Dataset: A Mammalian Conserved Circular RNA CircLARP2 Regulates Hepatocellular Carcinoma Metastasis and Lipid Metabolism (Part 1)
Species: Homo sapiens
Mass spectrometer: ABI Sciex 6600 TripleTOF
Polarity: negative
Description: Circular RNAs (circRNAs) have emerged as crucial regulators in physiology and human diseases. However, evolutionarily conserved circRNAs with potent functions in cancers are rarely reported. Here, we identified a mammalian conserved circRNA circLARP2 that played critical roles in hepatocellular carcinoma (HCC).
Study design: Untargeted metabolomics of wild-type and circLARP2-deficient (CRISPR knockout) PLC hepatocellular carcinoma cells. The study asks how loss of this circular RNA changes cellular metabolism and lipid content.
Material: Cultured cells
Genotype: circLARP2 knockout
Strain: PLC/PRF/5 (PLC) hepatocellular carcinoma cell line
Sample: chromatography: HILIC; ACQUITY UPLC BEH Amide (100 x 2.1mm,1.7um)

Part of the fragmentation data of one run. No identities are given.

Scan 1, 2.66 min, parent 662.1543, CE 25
mass_to_charge = 458.1919 | i = 100
mass_to_charge = 174.9555 | i = 60
mass_to_charge = 112.9850 | i = 54
mass_to_charge = 412.1870 | i = 46
mass_to_charge = 526.1774 | i = 40
mass_to_charge = 242.9438 | i = 32
mass_to_charge = 224.9358 | i = 24

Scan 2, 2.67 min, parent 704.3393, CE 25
mass_to_charge = 112.9849 | i = 100
mass_to_charge = 213.7627 | i = 15
mass_to_charge = 301.9060 | i = 11
mass_to_charge = 180.9727 | i = 8
mass_to_charge = 477.8352 | i = 6
mass_to_charge = 386.6553 | i = 6
mass_to_charge = 169.9509 | i = 6
mass_to_charge = 131.8471 | i = 5
mass_to_charge = 304.9151 | i = 5

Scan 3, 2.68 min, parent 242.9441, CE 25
mass_to_charge = 174.9559 | i = 100
mass_to_charge = 146.9608 | i = 27

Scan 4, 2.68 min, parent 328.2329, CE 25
mass_to_charge = 191.9467 | i = 100
mass_to_charge = 174.9564 | i = 48
mass_to_charge = 213.8308 | i = 29
mass_to_charge = 146.9231 | i = 26
mass_to_charge = 90.9327 | i = 22
mass_to_charge = 328.2320 | i = 19
mass_to_charge = 213.8097 | i = 14
mass_to_charge = 241.0522 | i = 14
mass_to_charge = 240.0679 | i = 14
mass_to_charge = 228.8778 | i = 11

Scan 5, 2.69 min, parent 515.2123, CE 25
mass_to_charge = 174.9560 | i = 100
mass_to_charge = 242.9438 | i = 57
mass_to_charge = 423.2192 | i = 48
mass_to_charge = 469.2072 | i = 38
mass_to_charge = 310.8711 | i = 10
mass_to_charge = 310.9332 | i = 10
mass_to_charge = 214.7989 | i = 8
mass_to_charge = 515.2154 | i = 7
mass_to_charge = 378.8627 | i = 7
mass_to_charge = 425.2319 | i = 4
mass_to_charge = 146.9609 | i = 4
mass_to_charge = 313.2659 | i = 3
mass_to_charge = 85.0719 | i = 3

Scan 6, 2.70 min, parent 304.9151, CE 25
mass_to_charge = 174.9559 | i = 100
mass_to_charge = 146.9608 | i = 16
mass_to_charge = 304.9157 | i = 4

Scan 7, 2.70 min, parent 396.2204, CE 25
mass_to_charge = 100.9671 | i = 100
mass_to_charge = 191.9463 | i = 86
mass_to_charge = 396.2197 | i = 83
mass_to_charge = 328.2320 | i = 63
mass_to_charge = 174.9555 | i = 35
mass_to_charge = 192.9298 | i = 16
mass_to_charge = 381.7982 | i = 12
mass_to_charge = 359.1639 | i = 11

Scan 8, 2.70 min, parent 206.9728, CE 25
mass_to_charge = 162.9826 | i = 100
mass_to_charge = 206.9729 | i = 50
mass_to_charge = 118.9924 | i = 13

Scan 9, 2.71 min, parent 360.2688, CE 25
mass_to_charge = 214.9778 | i = 100
mass_to_charge = 224.9380 | i = 94
mass_to_charge = 157.0115 | i = 82

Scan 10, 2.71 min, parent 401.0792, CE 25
mass_to_charge = 331.1100 | i = 100
mass_to_charge = 112.9847 | i = 80
mass_to_charge = 357.0888 | i = 67
mass_to_charge = 313.0988 | i = 54
mass_to_charge = 264.9379 | i = 23
mass_to_charge = 174.9556 | i = 23
mass_to_charge = 215.2176 | i = 16
mass_to_charge = 180.9725 | i = 15
mass_to_charge = 248.9085 | i = 9
mass_to_charge = 217.8871 | i = 9
mass_to_charge = 394.1920 | i = 8
mass_to_charge = 248.9609 | i = 7

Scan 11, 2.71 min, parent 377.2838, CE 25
mass_to_charge = 333.2924 | i = 100
mass_to_charge = 377.2833 | i = 51
mass_to_charge = 174.9564 | i = 8
mass_to_charge = 111.0557 | i = 7
mass_to_charge = 104.9529 | i = 6
mass_to_charge = 276.2697 | i = 5
mass_to_charge = 326.2181 | i = 4
mass_to_charge = 240.9635 | i = 4
mass_to_charge = 305.2955 | i = 4
mass_to_charge = 108.9185 | i = 4
mass_to_charge = 240.9300 | i = 3
mass_to_charge = 300.8533 | i = 3

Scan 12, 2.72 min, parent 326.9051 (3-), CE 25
mass_to_charge = 174.9559 | i = 100
mass_to_charge = 146.9381 | i = 98
mass_to_charge = 283.2444 | i = 80
mass_to_charge = 190.9276 | i = 79
mass_to_charge = 229.1968 | i = 14
mass_to_charge = 215.8680 | i = 12
mass_to_charge = 146.9005 | i = 12
mass_to_charge = 102.9483 | i = 9
mass_to_charge = 283.2130 | i = 9
mass_to_charge = 146.9599 | i = 7
mass_to_charge = 298.8572 | i = 6
mass_to_charge = 474.1302 | i = 6
mass_to_charge = 242.9429 | i = 6
mass_to_charge = 258.9232 | i = 5
mass_to_charge = 269.0331 | i = 5
mass_to_charge = 92.9843 | i = 5
mass_to_charge = 123.3234 | i = 5

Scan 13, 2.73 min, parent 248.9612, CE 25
mass_to_charge = 112.9849 | i = 100
mass_to_charge = 180.9120 | i = 14
mass_to_charge = 180.9236 | i = 9

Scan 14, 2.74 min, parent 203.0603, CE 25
mass_to_charge = 161.0129 | i = 100
mass_to_charge = 203.0605 | i = 22
mass_to_charge = 118.9655 | i = 8
mass_to_charge = 114.9380 | i = 7
mass_to_charge = 156.9993 | i = 6
mass_to_charge = 158.9973 | i = 5

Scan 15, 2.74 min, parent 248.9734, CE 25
mass_to_charge = 112.9849 | i = 100
mass_to_charge = 248.9740 | i = 66
mass_to_charge = 180.9119 | i = 15
mass_to_charge = 180.9233 | i = 9

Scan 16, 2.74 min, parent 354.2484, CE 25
mass_to_charge = 218.9831 | i = 100
mass_to_charge = 174.9562 | i = 30
mass_to_charge = 216.7487 | i = 25
mass_to_charge = 218.9514 | i = 18
mass_to_charge = 291.7351 | i = 17
mass_to_charge = 137.8350 | i = 16

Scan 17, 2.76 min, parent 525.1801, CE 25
mass_to_charge = 457.1927 | i = 100
mass_to_charge = 174.9560 | i = 51
mass_to_charge = 304.9150 | i = 19
mass_to_charge = 213.7629 | i = 12
mass_to_charge = 146.9608 | i = 6
mass_to_charge = 160.9767 | i = 6
mass_to_charge = 252.9171 | i = 5
mass_to_charge = 433.2524 | i = 3
mass_to_charge = 482.9923 | i = 3

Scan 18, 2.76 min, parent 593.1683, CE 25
mass_to_charge = 457.1927 | i = 100
mass_to_charge = 174.9560 | i = 52
mass_to_charge = 304.9168 | i = 22
mass_to_charge = 213.9607 | i = 7
mass_to_charge = 252.9132 | i = 7
mass_to_charge = 213.9406 | i = 6
mass_to_charge = 388.8933 | i = 5
mass_to_charge = 242.9456 | i = 4
mass_to_charge = 170.8058 | i = 4
mass_to_charge = 179.9902 | i = 4
mass_to_charge = 93.9211 | i = 3

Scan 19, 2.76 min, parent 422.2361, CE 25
mass_to_charge = 100.9673 | i = 100
mass_to_charge = 422.2321 | i = 57
mass_to_charge = 218.9833 | i = 55
mass_to_charge = 354.2482 | i = 45
mass_to_charge = 301.9438 | i = 33
mass_to_charge = 174.9555 | i = 28
mass_to_charge = 243.8898 | i = 28
mass_to_charge = 75.8836 | i = 23

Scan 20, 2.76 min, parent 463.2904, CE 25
mass_to_charge = 463.2914 | i = 100
mass_to_charge = 174.9557 | i = 23
mass_to_charge = 327.2332 | i = 17
mass_to_charge = 395.2216 | i = 16
mass_to_charge = 96.9596 | i = 15
mass_to_charge = 112.9852 | i = 14
mass_to_charge = 242.9441 | i = 11
mass_to_charge = 190.9281 | i = 9
mass_to_charge = 283.2427 | i = 3
mass_to_charge = 414.9358 | i = 3
mass_to_charge = 232.9476 | i = 3
mass_to_charge = 326.9162 | i = 3

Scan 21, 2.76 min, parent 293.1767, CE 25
mass_to_charge = 236.1061 | i = 100
mass_to_charge = 221.1554 | i = 79
mass_to_charge = 293.1799 | i = 74
mass_to_charge = 157.0112 | i = 42
mass_to_charge = 89.0235 | i = 39
mass_to_charge = 174.9565 | i = 20
mass_to_charge = 220.1473 | i = 18
mass_to_charge = 224.9392 | i = 17
mass_to_charge = 250.9209 | i = 14
mass_to_charge = 156.9993 | i = 14
mass_to_charge = 232.7325 | i = 10
mass_to_charge = 264.9322 | i = 9
mass_to_charge = 236.1315 | i = 9
mass_to_charge = 147.8255 | i = 8
mass_to_charge = 224.9840 | i = 8
mass_to_charge = 284.8152 | i = 8
mass_to_charge = 106.1063 | i = 7

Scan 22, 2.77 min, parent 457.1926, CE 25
mass_to_charge = 457.1928 | i = 100
mass_to_charge = 160.9767 | i = 15
mass_to_charge = 174.9559 | i = 13
mass_to_charge = 118.9653 | i = 4
mass_to_charge = 304.9144 | i = 3
mass_to_charge = 214.7719 | i = 3
mass_to_charge = 320.8874 | i = 2
mass_to_charge = 411.1872 | i = 2
mass_to_charge = 252.9144 | i = 2
mass_to_charge = 90.9703 | i = 2
mass_to_charge = 426.1302 | i = 1
mass_to_charge = 146.9603 | i = 1
mass_to_charge = 86.0097 | i = 1

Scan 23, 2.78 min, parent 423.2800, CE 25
mass_to_charge = 423.2802 | i = 100
mass_to_charge = 218.9829 | i = 6
mass_to_charge = 96.9594 | i = 2
mass_to_charge = 174.9568 | i = 1
mass_to_charge = 326.9048 | i = 1
mass_to_charge = 115.8495 | i = 1
mass_to_charge = 281.2493 | i = 1
mass_to_charge = 286.9684 | i = 1
mass_to_charge = 218.9491 | i = 1
mass_to_charge = 107.9462 | i = 1
mass_to_charge = 242.2320 | i = 1

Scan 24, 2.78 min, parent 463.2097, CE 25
mass_to_charge = 174.9559 | i = 100
mass_to_charge = 463.2113 | i = 98
mass_to_charge = 395.2213 | i = 52
mass_to_charge = 327.2338 | i = 48
mass_to_charge = 112.9850 | i = 48
mass_to_charge = 96.9593 | i = 35
mass_to_charge = 242.9445 | i = 30
mass_to_charge = 190.9286 | i = 27
mass_to_charge = 283.2439 | i = 18
mass_to_charge = 146.9385 | i = 16
mass_to_charge = 326.9098 | i = 13
mass_to_charge = 258.9269 | i = 11
mass_to_charge = 419.2197 | i = 10
mass_to_charge = 310.8746 | i = 9
mass_to_charge = 263.2425 | i = 8

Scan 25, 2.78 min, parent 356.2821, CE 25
mass_to_charge = 174.9558 | i = 100
mass_to_charge = 288.9393 | i = 52
mass_to_charge = 112.9852 | i = 37
mass_to_charge = 158.9775 | i = 22
mass_to_charge = 173.8698 | i = 17
mass_to_charge = 125.9454 | i = 15
mass_to_charge = 221.2423 | i = 14
mass_to_charge = 115.0061 | i = 14

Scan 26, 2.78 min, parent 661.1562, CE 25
mass_to_charge = 457.1928 | i = 100
mass_to_charge = 174.9557 | i = 62
mass_to_charge = 304.9151 | i = 26
mass_to_charge = 242.9439 | i = 14
mass_to_charge = 525.1788 | i = 8
mass_to_charge = 388.8911 | i = 6
mass_to_charge = 559.1714 | i = 6
mass_to_charge = 119.1288 | i = 5
mass_to_charge = 112.9840 | i = 5

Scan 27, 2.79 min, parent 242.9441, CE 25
mass_to_charge = 174.9559 | i = 100
mass_to_charge = 146.9608 | i = 25

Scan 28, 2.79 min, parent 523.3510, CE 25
mass_to_charge = 214.0405 | i = 100
mass_to_charge = 310.3535 | i = 41
mass_to_charge = 487.3049 | i = 36
mass_to_charge = 121.9529 | i = 34
mass_to_charge = 174.9554 | i = 33
mass_to_charge = 375.4161 | i = 32
mass_to_charge = 250.9201 | i = 32
mass_to_charge = 189.7759 | i = 31
mass_to_charge = 112.9854 | i = 31
mass_to_charge = 221.2211 | i = 29

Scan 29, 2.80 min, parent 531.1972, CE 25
mass_to_charge = 174.9561 | i = 100
mass_to_charge = 395.2231 | i = 88
mass_to_charge = 112.9848 | i = 71
mass_to_charge = 327.2347 | i = 54
mass_to_charge = 242.9440 | i = 46
mass_to_charge = 463.2918 | i = 41
mass_to_charge = 283.2457 | i = 22
mass_to_charge = 310.9323 | i = 20
mass_to_charge = 96.9597 | i = 17
mass_to_charge = 258.9313 | i = 16
mass_to_charge = 494.9442 | i = 14
mass_to_charge = 190.9288 | i = 14
mass_to_charge = 206.9637 | i = 13

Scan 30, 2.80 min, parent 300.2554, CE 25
mass_to_charge = 164.9271 | i = 100
mass_to_charge = 187.9423 | i = 22
mass_to_charge = 174.9565 | i = 20
mass_to_charge = 183.9140 | i = 14
mass_to_charge = 231.9321 | i = 8
mass_to_charge = 186.9403 | i = 8
mass_to_charge = 288.8892 | i = 8
mass_to_charge = 163.9483 | i = 7
